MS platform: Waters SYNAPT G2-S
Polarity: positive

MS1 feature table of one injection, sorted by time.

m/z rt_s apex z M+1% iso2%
279.011 795 6.4e2 - - -
144.102 795 6.1e2 - - -
212.988 795 4.5e2 - - -
298.183 795 4.1e2 - - -
419.044 795 3.5e2 - - -
752.230 795 3.3e2 - - -
285.333 795 2.7e2 - - -
226.144 800 1.0e3 - - -
170.129 800 5.2e2 - - -
360.025 800 4.2e2 - - -
701.402 800 4.1e2 - - -
246.182 800 3.7e2 - - -
151.862 800 3.3e2 - - -
590.297 800 3.1e2 - - -
253.194 800 2.9e2 - - -
153.859 800 2.7e2 - - -
569.820 803 1.0e3 - - -
375.098 803 7.3e2 - - -
184.992 803 7.2e2 - - -
359.124 803 6.9e2 - - -
174.972 803 4.8e2 - - -
280.096 803 4.6e2 - - -
171.977 803 4.6e2 - - -
224.165 803 4.3e2 - - -
265.036 803 4.2e2 - - -
250.182 803 3.3e2 - - -
210.112 803 2.5e2 - - -
216.928 807 6.1e2 - - -
212.164 807 3.2e2 - - -
182.117 807 2.7e2 - - -
242.924 807 2.4e2 - - -
335.124 807 2.3e2 - - -
721.495 812 1.2e3 - - -
837.223 812 4.2e2 1 63 -
163.988 812 3.4e2 - - -
164.129 812 3.1e2 - - -
161.060 812 2.1e2 - - -
296.170 815 1.2e3 - - -
187.145 815 4.1e2 - - -
538.163 815 4.0e2 - - -
237.160 815 3.8e2 - - -
209.915 815 3.1e2 - - -
614.181 815 2.6e2 - - -
265.001 820 9.1e2 - - -
160.902 820 7.4e2 - - -
401.239 820 6.2e2 - - -
111.092 820 5.4e2 - - -
236.164 820 4.2e2 - - -
801.246 820 3.9e2 - - -
151.097 820 3.7e2 - - -
154.123 820 3.6e2 - - -
432.280 820 3.5e2 - - -
445.261 823 5.9e2 - - -
210.184 823 5.0e2 - - -
251.046 823 4.5e2 - - -
176.127 823 4.1e2 - - -
181.134 823 4.1e2 - - -
273.166 823 3.6e2 - - -
332.952 823 2.7e2 - - -
299.020 828 8.5e2 - - -
181.159 828 5.6e2 - - -
249.196 828 4.3e2 - - -
489.286 828 4.1e2 - - -
608.385 828 3.3e2 - - -
311.200 828 3.2e2 - - -
348.326 832 6.8e2 - - -
751.237 832 5.0e2 - - -
182.989 832 3.6e2 - - -
399.034 835 1.3e3 - - -
204.113 835 3.7e2 - - -
446.134 835 3.7e2 - - -
376.996 835 3.6e2 - - -
295.187 835 3.6e2 - - -
170.117 835 3.6e2 - - -
403.068 835 3.4e2 - - -
462.286 835 3.0e2 - - -
125.060 835 2.8e2 - - -
250.192 835 2.5e2 - - -
400.983 835 2.0e2 - - -
663.456 840 7.2e2 - - -
316.978 840 6.9e2 - - -
216.930 840 6.2e2 - - -
419.041 840 4.8e2 - - -
721.521 840 3.1e2 - - -
118.066 840 2.8e2 - - -
226.215 840 2.6e2 - - -
240.965 843 1.2e3 - - -
195.014 843 6.2e2 - - -
240.002 843 4.2e2 - - -
239.149 843 3.4e2 - - -
479.046 843 3.3e2 - - -
198.185 843 3.1e2 - - -
363.309 843 3.0e2 - - -
191.139 843 3.0e2 - - -
219.050 848 7.1e2 - - -
752.229 848 3.9e2 - - -
103.075 848 3.4e2 - - -
125.109 848 2.6e2 - - -
452.974 848 2.2e2 - - -
115.086 852 5.3e2 - - -
